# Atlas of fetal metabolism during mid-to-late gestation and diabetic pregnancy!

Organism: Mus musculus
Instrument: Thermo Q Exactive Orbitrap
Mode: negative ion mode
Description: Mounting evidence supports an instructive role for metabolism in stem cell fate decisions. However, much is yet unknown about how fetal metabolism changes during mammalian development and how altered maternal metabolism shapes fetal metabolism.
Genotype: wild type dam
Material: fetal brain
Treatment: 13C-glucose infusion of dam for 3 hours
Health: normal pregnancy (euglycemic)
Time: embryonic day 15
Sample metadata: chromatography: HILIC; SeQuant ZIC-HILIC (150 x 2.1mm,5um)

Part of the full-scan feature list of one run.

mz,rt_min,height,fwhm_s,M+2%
311.114,6.02,2.5e4,13,-
255.034,6.02,2.5e4,22,-
135.018,6.02,2.4e4,28,-
178.053,6.02,2.3e4,12,-
377.155,6.02,2.3e4,31,-
299.097,6.02,2.2e4,13,-
254.070,6.02,1.3e4,31,-
328.059,6.08,1.5e5,31,24
159.076,6.08,1.3e5,22,-
182.935,6.08,1.2e5,59,-
182.987,6.08,1.1e5,22,-
252.065,6.08,9.5e4,25,-
294.087,6.08,7.9e4,22,-
227.102,6.08,7.0e4,100,-
182.995,6.08,5.8e4,56,-
273.027,6.08,5.3e4,18,-
331.069,6.08,4.4e4,22,-
180.090,6.08,4.0e4,19,-
182.974,6.08,3.9e4,157,-
378.102,6.08,3.4e4,25,-
338.002,6.08,3.2e4,13,-
184.951,6.08,3.1e4,154,-
232.093,6.08,2.8e4,31,-
94.991,6.08,2.7e4,22,-
290.087,6.08,2.3e4,13,-
86.023,6.08,1.9e4,110,-
341.170,6.13,2.4e5,15,-
245.113,6.13,1.3e5,25,-
141.065,6.13,7.8e4,22,-
339.191,6.13,6.6e4,15,-
363.152,6.13,6.5e4,15,-
135.033,6.13,5.7e4,34,-
356.064,6.13,5.5e4,15,-
114.088,6.13,5.1e4,19,-
159.040,6.13,3.4e4,19,-
552.257,6.13,2.8e4,12,-
156.076,6.13,2.4e4,22,-
361.173,6.13,2.1e4,12,-
324.056,6.13,1.7e4,18,-
94.976,6.13,1.5e4,34,-
398.056,6.13,1.5e4,16,-
135.046,6.18,1.2e5,28,-
135.023,6.18,9.3e4,28,-
134.987,6.18,8.7e4,28,-
120.065,6.18,6.7e4,22,-
325.040,6.18,6.5e4,35,-
175.071,6.18,5.8e4,25,-
362.101,6.18,5.6e4,18,-
347.057,6.18,5.0e4,15,-
90.970,6.18,5.0e4,150,-
160.060,6.18,4.5e4,25,-
361.124,6.18,4.1e4,40,-
236.076,6.18,3.8e4,25,-
502.275,6.18,3.5e4,15,-
356.118,6.18,3.1e4,28,-
135.050,6.18,2.8e4,28,-
338.054,6.18,2.7e4,12,-
193.034,6.18,2.6e4,18,-
175.023,6.18,2.5e4,18,-
175.060,6.18,2.0e4,59,-
182.976,6.18,2.0e4,126,-
291.064,6.18,2.0e4,15,-
154.061,6.18,1.7e4,47,-
408.161,6.18,1.7e4,12,-
129.037,6.18,1.6e4,19,-
103.002,6.23,2.1e5,28,-
365.119,6.23,1.9e5,15,-
73.028,6.23,1.5e5,25,-
141.015,6.23,1.2e5,22,-
355.050,6.23,8.2e4,25,-
238.049,6.23,3.5e4,28,-
173.116,6.23,2.8e4,16,-
287.064,6.23,2.7e4,15,-
304.100,6.23,2.6e4,18,-
101.034,6.23,2.4e4,16,-
222.133,6.23,2.1e4,12,-
152.070,6.23,1.9e4,59,-
97.025,6.23,1.8e4,12,-
144.101,6.23,1.8e4,19,-
205.158,6.23,1.6e4,22,-
80.010,6.23,1.5e4,19,-
158.117,6.28,2.6e5,25,-
99.044,6.28,1.8e5,25,-
309.045,6.28,1.6e5,28,-
347.108,6.28,1.4e5,15,-
262.129,6.28,1.2e5,19,-
326.071,6.28,9.3e4,28,-
160.096,6.28,8.9e4,22,-
203.102,6.28,8.6e4,25,-
135.071,6.28,8.3e4,28,-
327.158,6.28,7.8e4,22,-
185.005,6.28,7.6e4,22,-
195.074,6.28,4.8e4,19,-
381.223,6.28,4.8e4,18,-
178.107,6.28,4.7e4,22,-
225.037,6.28,4.5e4,19,-
204.086,6.28,4.0e4,22,-
206.102,6.28,3.9e4,22,-
154.016,6.28,3.7e4,19,-
191.055,6.28,3.5e4,28,-
334.197,6.28,3.3e4,12,-
201.123,6.28,2.9e4,19,-
209.065,6.28,2.8e4,28,-
161.055,6.28,2.7e4,19,-
264.089,6.28,2.5e4,18,-
544.306,6.28,2.4e4,12,-
542.327,6.28,2.1e4,12,-
290.067,6.28,1.7e4,12,-
345.066,6.28,1.5e4,13,-
137.032,6.33,1.0e5,35,-
135.023,6.33,9.2e4,25,-
315.092,6.33,6.6e4,16,-
135.024,6.33,6.5e4,13,-
345.102,6.33,6.4e4,19,-
296.134,6.33,3.2e4,16,-
406.147,6.33,3.1e4,13,-
224.998,6.33,2.5e4,15,-
403.027,6.33,2.5e4,13,-
182.942,6.33,1.7e4,25,-
303.057,6.38,1.9e5,19,-
279.052,6.38,1.3e5,19,-
135.044,6.38,8.8e4,16,-
323.078,6.38,7.8e4,19,-
437.068,6.38,7.1e4,19,-
335.049,6.38,6.7e4,16,-
197.021,6.38,6.0e4,22,-
267.024,6.38,3.7e4,16,-
353.088,6.38,3.0e4,16,-
284.124,6.38,2.6e4,22,-
168.017,6.38,1.7e4,13,-
293.069,6.38,1.7e4,13,-
140.918,6.44,1.1e5,19,-
142.916,6.44,9.9e4,19,-
182.954,6.44,9.3e4,203,-
182.956,6.44,8.3e4,109,-
377.057,6.44,4.6e4,23,-
413.070,6.44,3.2e4,13,-
178.071,6.44,2.7e4,26,-
357.031,6.44,2.0e4,13,-
230.985,6.44,1.9e4,60,-
178.814,6.44,1.6e4,13,-
80.915,6.49,2.1e5,29,-
78.917,6.49,1.9e5,29,-
307.066,6.49,1.5e5,29,-
146.081,6.49,1.3e5,23,-
174.039,6.49,1.3e5,44,-
359.047,6.49,1.2e5,19,-
198.070,6.49,1.2e5,16,-
205.036,6.49,1.2e5,23,-
254.932,6.49,9.2e4,23,-
258.981,6.49,8.9e4,16,-
269.961,6.49,8.8e4,26,-
260.979,6.49,8.4e4,19,-
252.934,6.49,8.1e4,26,-
96.958,6.49,4.5e4,22,-
333.067,6.49,3.8e4,13,-
303.000,6.49,3.8e4,13,-
188.066,6.49,3.6e4,19,-
224.011,6.49,3.5e4,13,-
252.054,6.49,3.2e4,23,-
256.058,6.49,3.1e4,16,-
248.944,6.49,3.0e4,13,-
378.095,6.49,3.0e4,16,-
298.022,6.49,2.1e4,19,-
187.036,6.49,1.6e4,13,-
411.081,6.55,9.4e4,19,-
271.959,6.55,7.7e4,26,-
272.053,6.55,7.6e4,26,-
218.042,6.55,7.3e4,26,-
159.541,6.55,5.0e4,16,-
282.118,6.55,5.0e4,32,-
268.929,6.55,4.3e4,16,-
211.082,6.55,4.2e4,26,-
96.965,6.55,3.6e4,16,-
254.032,6.55,3.4e4,13,-
192.987,6.55,3.3e4,13,-
223.049,6.55,2.6e4,16,-
220.039,6.55,2.5e4,13,-
224.939,6.55,2.2e4,16,-
136.861,6.55,1.9e4,13,-
164.835,6.60,1.7e5,16,-
201.801,6.60,1.4e5,13,-
92.926,6.60,1.4e5,22,-
136.890,6.60,1.3e5,16,-
252.883,6.60,1.2e5,22,-
94.923,6.60,1.1e5,22,-
357.066,6.60,7.8e4,41,-
132.866,6.60,7.2e4,29,-
330.918,6.60,6.9e4,13,-
312.907,6.60,6.7e4,19,-
227.005,6.60,5.8e4,19,-
239.114,6.60,5.7e4,22,-
196.063,6.60,5.6e4,26,-
165.033,6.60,5.2e4,23,-
257.818,6.60,4.2e4,13,-
255.821,6.60,4.2e4,13,-
218.940,6.60,3.9e4,16,-
342.073,6.60,3.5e4,16,-
274.050,6.60,3.0e4,19,-
152.882,6.60,2.9e4,13,-
219.036,6.60,2.9e4,19,-
314.904,6.60,2.8e4,13,-
220.936,6.60,2.4e4,13,-
364.983,6.65,7.1e4,22,-
304.015,6.65,6.4e4,19,-
214.995,6.65,5.2e4,28,-
134.863,6.65,4.1e4,26,-
306.011,6.65,4.0e4,19,-
96.993,6.65,3.6e4,16,-
180.990,6.65,3.5e4,22,-
170.832,6.65,3.2e4,16,-
96.959,6.65,3.1e4,19,-
94.991,6.65,2.6e4,53,-
336.897,6.65,2.2e4,13,-
348.086,6.71,2.0e5,19,-
326.063,6.71,1.7e5,16,-
262.995,6.71,1.4e5,19,-
305.044,6.71,1.4e5,41,-
260.997,6.71,1.4e5,19,-
254.881,6.71,1.3e5,26,-
280.103,6.71,1.3e5,19,-
226.905,6.71,9.7e4,25,-
372.969,6.71,8.6e4,28,-
325.093,6.71,7.4e4,19,-
250.092,6.71,5.8e4,16,-
286.123,6.71,5.5e4,19,-
390.980,6.71,5.3e4,25,-
269.014,6.71,5.1e4,28,-
299.991,6.71,3.9e4,13,-
191.066,6.71,3.2e4,13,-
228.980,6.71,2.6e4,22,-
118.021,6.71,2.5e4,38,-
290.087,6.76,2.4e5,19,-
170.995,6.76,2.2e5,25,-
118.015,6.76,2.0e5,22,-
118.063,6.76,2.0e5,22,-
294.992,6.76,2.0e5,31,-
185.011,6.76,1.9e5,19,-
225.064,6.76,1.8e5,19,-
286.911,6.76,1.6e5,22,-
244.022,6.76,1.6e5,19,-
178.005,6.76,1.5e5,16,-
131.045,6.76,1.3e5,19,-
220.057,6.76,1.3e5,19,-
209.933,6.76,1.3e5,19,-
118.045,6.76,1.2e5,10,-
344.074,6.76,1.1e5,16,-
221.051,6.76,1.0e5,35,-
182.896,6.76,9.5e4,70,-
371.135,6.76,9.0e4,13,-
311.107,6.76,8.7e4,13,-
418.110,6.76,8.3e4,16,-
285.044,6.76,8.3e4,16,-
288.908,6.76,7.9e4,19,-
245.006,6.76,7.8e4,35,-
192.050,6.76,7.2e4,16,-
222.064,6.76,6.7e4,13,-
363.021,6.76,6.6e4,19,-
203.102,6.76,6.3e4,16,-
381.083,6.76,6.0e4,22,-
154.026,6.76,5.9e4,13,-
184.080,6.76,5.9e4,19,-
293.996,6.76,5.0e4,31,-
211.930,6.76,4.7e4,16,-
246.019,6.76,4.5e4,22,-
232.923,6.76,4.4e4,29,-
190.948,6.76,4.3e4,25,-
290.990,6.76,4.3e4,26,-
379.014,6.76,4.2e4,13,-
222.054,6.76,4.2e4,13,-
171.076,6.76,3.8e4,22,-
313.003,6.76,3.6e4,28,-
382.994,6.76,3.4e4,19,-
256.112,6.76,3.3e4,13,-
327.085,6.76,3.2e4,31,-
247.003,6.76,3.1e4,19,-
128.979,6.76,3.0e4,28,-
246.097,6.76,2.8e4,22,-
289.069,6.76,2.8e4,16,-
246.961,6.76,2.6e4,41,-
139.005,6.76,2.4e4,22,-
292.015,6.81,2.4e5,19,-
72.008,6.81,2.3e5,22,-
246.046,6.81,2.1e5,16,-
308.114,6.81,2.1e5,15,-
247.039,6.81,2.0e5,16,-
144.005,6.81,1.9e5,25,-
381.030,6.81,1.7e5,28,-
187.090,6.81,1.7e5,22,-
395.011,6.81,1.6e5,15,-
256.049,6.81,1.5e5,28,-
247.049,6.81,1.4e5,16,-
195.009,6.81,1.3e5,13,-
328.123,6.81,1.1e5,15,-
300.001,6.81,1.0e5,16,-
249.056,6.81,9.7e4,25,-
274.176,6.81,9.1e4,19,-
158.042,6.81,8.8e4,19,-
300.119,6.81,8.6e4,15,-
245.094,6.81,8.3e4,13,-
306.149,6.81,7.8e4,13,-
210.032,6.81,7.3e4,25,-
227.085,6.81,6.8e4,35,-
114.029,6.81,6.8e4,15,-
321.047,6.81,6.7e4,19,-
248.043,6.81,6.6e4,13,-
318.011,6.81,6.6e4,19,-
132.065,6.81,6.5e4,28,-
321.000,6.81,5.9e4,15,-
250.059,6.81,5.9e4,13,-
344.108,6.81,5.6e4,15,-
318.062,6.81,5.0e4,15,-
222.023,6.81,4.5e4,13,-
373.097,6.81,4.4e4,13,-
250.049,6.81,4.4e4,16,-
216.050,6.81,4.3e4,15,-
202.032,6.81,4.1e4,13,-
202.082,6.81,4.0e4,15,-
72.992,6.81,3.7e4,28,-
174.007,6.81,3.1e4,16,-
191.088,6.81,3.1e4,19,-
227.041,6.81,2.6e4,16,-
377.000,6.87,2.3e5,18,-
118.035,6.87,2.3e5,18,-
74.023,6.87,2.1e5,18,-
276.094,6.87,1.7e5,15,-
118.064,6.87,1.6e5,21,-
384.118,6.87,1.3e5,15,-
369.015,6.87,1.2e5,15,-
431.102,6.87,1.2e5,15,-
198.060,6.87,1.2e5,21,-
377.129,6.87,1.1e5,12,-
321.096,6.87,1.1e5,35,-
391.134,6.87,1.1e5,12,-
177.039,6.87,1.0e5,18,-
405.123,6.87,1.0e5,15,-
298.028,6.87,1.0e5,13,-
201.070,6.87,9.5e4,18,-
209.065,6.87,8.5e4,18,-
226.957,6.87,8.2e4,25,-
405.087,6.87,7.8e4,15,-
183.027,6.87,7.7e4,19,-
319.002,6.87,7.3e4,13,-
119.046,6.87,6.5e4,18,-
376.004,6.87,6.3e4,12,-
395.062,6.87,6.3e4,18,-
227.035,6.87,6.2e4,18,-
118.032,6.87,6.0e4,18,-
413.109,6.87,5.9e4,15,-
229.082,6.87,5.6e4,22,-
118.055,6.87,5.4e4,12,-
134.044,6.87,5.2e4,15,-
429.150,6.87,3.1e4,25,-
228.954,6.87,2.5e4,15,-
96.983,6.87,2.5e4,25,-
297.971,6.92,2.6e5,12,-
115.002,6.92,2.6e5,31,-
381.071,6.92,2.3e5,18,-
443.119,6.92,2.1e5,15,-
195.077,6.92,1.8e5,18,-
195.059,6.92,1.7e5,18,-
401.055,6.92,1.6e5,28,-
309.093,6.92,1.5e5,15,-
433.111,6.92,1.2e5,12,-
149.044,6.92,1.1e5,33,-
118.084,6.92,1.0e5,21,-
398.097,6.92,9.2e4,15,-
449.113,6.92,8.4e4,12,-
366.119,6.92,7.9e4,15,-
118.053,6.92,7.5e4,12,-
195.062,6.92,7.3e4,12,-
298.113,6.92,6.9e4,21,-
386.092,6.92,6.1e4,15,-
88.002,6.92,5.3e4,55,-
314.102,6.92,5.1e4,12,-
383.099,6.92,4.7e4,15,-
190.990,6.92,4.1e4,22,-
369.083,6.92,3.6e4,28,-
375.113,6.92,2.9e4,15,-
129.002,6.92,2.9e4,15,-
306.085,6.97,2.3e5,15,-
314.018,6.97,1.7e5,21,-
182.935,6.97,1.3e5,24,-
334.080,6.97,1.2e5,15,-
231.097,6.97,1.2e5,30,-
195.124,6.97,9.9e4,18,-
369.066,6.97,7.2e4,24,-
159.065,6.97,4.3e4,37,-
221.066,6.97,4.1e4,12,-
343.049,6.97,3.1e4,15,-
190.031,7.02,2.3e5,24,-
168.042,7.02,1.2e5,27,-
183.029,7.02,8.9e4,83,-
143.033,7.02,4.5e4,21,-
254.033,7.06,1.0e5,33,-
881.163,7.06,6.4e4,12,-
96.008,7.06,3.7e4,317,-
999.107,7.12,1.6e5,15,-
226.047,7.12,1.4e5,21,-
756.152,7.12,1.4e5,12,-
